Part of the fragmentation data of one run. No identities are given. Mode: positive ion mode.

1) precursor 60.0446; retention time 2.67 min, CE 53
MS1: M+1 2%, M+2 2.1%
60.0448 (100), 60.0812 (25)

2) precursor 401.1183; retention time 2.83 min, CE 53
89.0390 (11), 91.9510 (5), 115.0546 (5), 125.0156 (100), 126.0191 (46), 127.0125 (6), 128.0620 (6), 180.0662 (5), 292.2369 (4), 401.1198 (32)

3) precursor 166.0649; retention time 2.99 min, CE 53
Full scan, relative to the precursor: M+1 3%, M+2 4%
59.0626 (8), 62.9979 (7), 63.0233 (5), 89.0389 (31), 90.0467 (11), 100.9970 (17), 127.0127 (100)

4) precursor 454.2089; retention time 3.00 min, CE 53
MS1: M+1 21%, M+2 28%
51.8937 (37), 125.0155 (100), 167.9250 (45), 184.2370 (44)

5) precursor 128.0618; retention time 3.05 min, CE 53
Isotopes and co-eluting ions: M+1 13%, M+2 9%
82.9256 (5), 90.0423 (5), 91.9512 (5), 102.0465 (15), 128.0625 (100)

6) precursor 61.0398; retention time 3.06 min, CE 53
61.0401 (100)

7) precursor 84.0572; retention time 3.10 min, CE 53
56.0499 (100), 67.9062 (21), 76.0255 (29)

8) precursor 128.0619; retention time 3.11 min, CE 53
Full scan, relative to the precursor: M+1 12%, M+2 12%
71.0130 (19), 83.0605 (9), 88.0394 (14), 128.0624 (100)

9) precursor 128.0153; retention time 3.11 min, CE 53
64.0264 (15), 78.0465 (36), 90.0425 (36), 102.0003 (29), 102.0467 (73), 128.0159 (100)

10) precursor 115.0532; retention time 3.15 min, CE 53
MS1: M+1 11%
60.3160 (9), 63.0230 (10), 65.0391 (9), 67.4815 (8), 74.8564 (9), 75.4473 (8), 78.6455 (9), 84.8021 (9), 90.7540 (9), 103.1601 (8), 115.0546 (100)

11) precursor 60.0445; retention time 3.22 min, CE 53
50.3006 (1), 51.0667 (1), 55.3395 (1), 60.0448 (100)

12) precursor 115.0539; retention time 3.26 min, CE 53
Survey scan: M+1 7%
65.0388 (13), 70.0654 (20), 71.0475 (12), 89.0388 (21), 115.0547 (100)

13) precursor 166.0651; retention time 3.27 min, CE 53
63.0233 (4), 89.0388 (32), 90.0467 (13), 98.9999 (17), 125.0156 (100)

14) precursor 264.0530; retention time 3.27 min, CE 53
56.1872 (25), 72.1240 (27), 88.0561 (24), 91.9506 (100), 132.3722 (29), 133.0701 (36)

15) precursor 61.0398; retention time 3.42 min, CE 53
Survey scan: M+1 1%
61.0401 (100)

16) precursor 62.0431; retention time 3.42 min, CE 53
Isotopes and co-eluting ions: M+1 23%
60.6367 (1), 62.0371 (54), 62.0435 (100)

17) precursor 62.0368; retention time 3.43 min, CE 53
62.0371 (57), 62.0434 (100)

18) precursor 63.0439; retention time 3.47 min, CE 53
63.0443 (100)

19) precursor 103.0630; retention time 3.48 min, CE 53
61.0401 (100), 62.0371 (30), 62.0434 (48)

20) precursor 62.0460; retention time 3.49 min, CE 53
62.0372 (63), 62.0435 (100)

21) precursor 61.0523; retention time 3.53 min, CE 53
61.0401 (100)

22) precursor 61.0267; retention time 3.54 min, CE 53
61.0401 (100)

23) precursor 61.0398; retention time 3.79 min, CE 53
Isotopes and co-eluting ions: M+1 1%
61.0401 (100)

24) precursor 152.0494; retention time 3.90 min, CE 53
58.9955 (5), 59.9943 (4), 61.0022 (100), 79.0256 (5), 87.0177 (32), 90.0004 (11), 105.0414 (11), 134.0268 (8), 152.0505 (5)

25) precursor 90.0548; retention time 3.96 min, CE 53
72.0811 (100), 90.0552 (42)

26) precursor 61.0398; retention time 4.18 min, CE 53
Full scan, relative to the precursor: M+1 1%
61.0401 (100)

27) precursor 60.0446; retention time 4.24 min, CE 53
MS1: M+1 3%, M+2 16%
60.0448 (100), 60.0812 (24)

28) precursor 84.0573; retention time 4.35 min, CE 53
56.0500 (100), 68.9341 (24)

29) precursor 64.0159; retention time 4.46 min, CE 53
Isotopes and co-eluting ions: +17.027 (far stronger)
64.0187 (100)

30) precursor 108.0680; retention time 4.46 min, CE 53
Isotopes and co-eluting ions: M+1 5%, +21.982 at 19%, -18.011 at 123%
58.8889 (87), 62.1055 (90), 72.7111 (87), 86.7280 (81), 96.1522 (100), 101.0387 (89)

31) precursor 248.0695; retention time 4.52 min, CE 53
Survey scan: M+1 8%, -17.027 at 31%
50.6614 (36), 56.3982 (37), 80.4696 (39), 80.5756 (43), 91.9510 (53), 134.0606 (100), 196.4969 (43)

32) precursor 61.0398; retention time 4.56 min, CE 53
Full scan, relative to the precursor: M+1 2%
61.0401 (100)

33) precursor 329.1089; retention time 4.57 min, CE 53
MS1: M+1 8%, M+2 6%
54.0344 (44), 55.0421 (49), 69.0451 (35), 81.0450 (63), 82.0531 (37), 110.0715 (58), 122.0716 (38), 123.0796 (67), 137.8196 (20), 182.9928 (19), 267.0835 (20), 329.1097 (100)

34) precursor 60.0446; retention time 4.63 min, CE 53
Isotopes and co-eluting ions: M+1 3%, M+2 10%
60.0448 (100), 60.0812 (26)

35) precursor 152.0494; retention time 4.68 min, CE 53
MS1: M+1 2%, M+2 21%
61.0021 (100), 87.0177 (26), 91.9520 (17), 105.0413 (11), 108.0107 (11), 134.0272 (11)

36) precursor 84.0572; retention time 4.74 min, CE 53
56.0500 (100), 56.5558 (25)

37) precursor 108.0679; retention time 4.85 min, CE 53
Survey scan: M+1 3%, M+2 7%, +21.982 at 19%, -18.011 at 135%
50.3591 (76), 51.5523 (77), 56.4192 (65), 74.1196 (80), 75.5136 (100), 84.8399 (79)

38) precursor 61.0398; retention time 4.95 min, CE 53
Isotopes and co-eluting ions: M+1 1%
61.0401 (100)

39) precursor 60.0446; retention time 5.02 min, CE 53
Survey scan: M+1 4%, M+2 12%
60.0448 (100), 60.0812 (30)

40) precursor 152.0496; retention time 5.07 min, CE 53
55.0319 (4), 58.9955 (5), 61.0021 (100), 82.8728 (5), 87.0176 (32), 90.0002 (7), 102.0294 (5), 105.0412 (6), 105.8947 (6), 108.0105 (10), 112.8486 (6), 134.0263 (7)

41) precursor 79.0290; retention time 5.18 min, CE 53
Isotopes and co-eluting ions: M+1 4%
52.0187 (100), 79.0293 (18)

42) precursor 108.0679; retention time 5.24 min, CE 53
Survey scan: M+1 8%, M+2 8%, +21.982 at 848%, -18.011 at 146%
56.6329 (90), 57.2583 (96), 62.3560 (96), 67.0273 (83), 68.3746 (90), 79.2842 (92), 80.7104 (88), 106.1146 (100)

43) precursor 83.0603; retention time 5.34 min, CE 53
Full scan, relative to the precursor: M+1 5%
74.0966 (40), 83.0608 (100)

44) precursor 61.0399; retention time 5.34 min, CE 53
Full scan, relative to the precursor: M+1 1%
61.0401 (100)

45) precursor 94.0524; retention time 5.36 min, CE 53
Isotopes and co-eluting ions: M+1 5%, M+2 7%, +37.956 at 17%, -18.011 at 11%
54.0342 (100), 55.3148 (70), 59.2731 (72), 59.6212 (69), 69.0353 (62), 70.5120 (70), 84.5660 (78), 86.1902 (84)

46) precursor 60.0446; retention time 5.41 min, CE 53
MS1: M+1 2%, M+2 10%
52.4057 (1), 53.7013 (1), 56.9937 (1), 60.0449 (100)

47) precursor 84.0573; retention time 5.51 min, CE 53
56.0500 (100), 79.9169 (16)

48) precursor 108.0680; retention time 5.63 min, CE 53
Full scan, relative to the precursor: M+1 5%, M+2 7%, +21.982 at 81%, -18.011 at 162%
51.7669 (50), 60.5624 (46), 64.3196 (46), 86.2509 (58), 91.9514 (100)

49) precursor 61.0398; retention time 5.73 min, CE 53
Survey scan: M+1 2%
61.0401 (100)

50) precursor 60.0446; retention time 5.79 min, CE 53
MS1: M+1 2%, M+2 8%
54.0664 (1), 60.0448 (100)

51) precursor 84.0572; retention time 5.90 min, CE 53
51.9533 (36), 56.0499 (100)

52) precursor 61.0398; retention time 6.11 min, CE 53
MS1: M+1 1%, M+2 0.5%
61.0401 (100)

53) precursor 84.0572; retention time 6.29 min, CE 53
56.0500 (100), 62.3830 (27), 69.5865 (30)

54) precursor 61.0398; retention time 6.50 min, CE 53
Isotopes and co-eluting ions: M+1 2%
61.0401 (100)

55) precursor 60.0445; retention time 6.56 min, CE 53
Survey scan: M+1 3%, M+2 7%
60.0449 (100), 60.0813 (10)

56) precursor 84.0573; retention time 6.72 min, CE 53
56.0499 (100), 66.0340 (12), 74.0968 (12)

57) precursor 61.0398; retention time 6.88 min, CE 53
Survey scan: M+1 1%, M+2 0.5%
61.0401 (100)

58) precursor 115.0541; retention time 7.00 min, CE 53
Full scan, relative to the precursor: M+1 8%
70.0651 (9), 74.0603 (10), 83.9440 (7), 89.0388 (10), 93.1306 (5), 115.0546 (100)

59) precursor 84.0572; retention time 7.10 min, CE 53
56.0500 (100), 56.0522 (14), 74.0965 (20)

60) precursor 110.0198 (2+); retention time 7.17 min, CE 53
54.9665 (18), 55.2374 (17), 55.2411 (20), 67.1791 (19), 69.3635 (18), 72.0890 (21), 84.8087 (20), 90.9736 (20), 91.9510 (100), 98.2629 (19), 105.2261 (23), 136.8221 (23), 170.3236 (24)

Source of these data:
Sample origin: Rattus norvegicus
Instrument: Thermo Q Exactive Orbitrap
Health: control (group housed)
Treatment: vehicle (saline)
Material: serum
Time: 3 weeks treatment
This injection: chromatography: HILIC; SeQuant ZIC-HILIC (150 x 2.1mm,5um); group: Control
Dataset: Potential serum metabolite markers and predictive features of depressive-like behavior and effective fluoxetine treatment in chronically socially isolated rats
